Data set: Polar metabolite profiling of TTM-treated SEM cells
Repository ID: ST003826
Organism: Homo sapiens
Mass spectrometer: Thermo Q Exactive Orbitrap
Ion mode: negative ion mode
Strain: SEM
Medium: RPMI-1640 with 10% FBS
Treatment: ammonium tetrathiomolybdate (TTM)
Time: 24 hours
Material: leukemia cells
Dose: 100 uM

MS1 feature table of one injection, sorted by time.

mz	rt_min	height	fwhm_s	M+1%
461.057	13.68	2.5e5	124	-
487.072	13.68	2.5e5	38	-
457.061	13.68	2.2e5	81	-
323.025	13.70	6.3e5	36	-
339.035	13.70	2.4e5	105	-
198.988	13.74	2.3e6	14	9
154.998	13.74	7.2e5	30	-
194.993	13.74	4.7e5	41	-
319.013	13.74	2.4e5	12	-
310.020	13.74	2.3e5	69	-
151.003	13.76	1.1e6	34	-
334.041	13.76	8.7e5	23	-
123.008	13.76	7.9e5	38	-
358.041	13.76	3.4e5	79	-
125.024	13.78	6.8e5	52	-
365.036	13.78	3.8e5	76	-
443.046	13.80	1.9e5	121	-
315.046	13.84	4.4e5	26	-
437.057	13.86	7.5e5	32	16
324.036	13.86	2.4e5	97	-
281.014	13.90	2.5e5	23	-
112.004	13.92	5.9e5	12	-
345.010	13.94	5.6e5	21	-
237.025	13.94	5.1e5	18	-
247.009	14.00	1.0e6	18	11
295.009	14.00	4.1e5	30	-
238.983	14.06	1.9e5	28	-
259.009	14.08	1.6e6	19	11
273.025	14.08	1.6e6	57	11
304.030	14.08	5.1e5	19	-
239.019	14.08	4.2e5	187	-
240.998	14.10	1.6e6	19	10
401.036	14.10	6.0e5	46	-
298.020	14.10	4.2e5	23	-
293.014	14.10	3.4e5	63	-
325.040	14.10	3.1e5	19	-
522.072	14.10	2.3e5	20	-
212.020	14.12	8.5e5	15	-
387.020	14.12	5.2e5	17	-
117.928	14.12	3.4e5	65	-
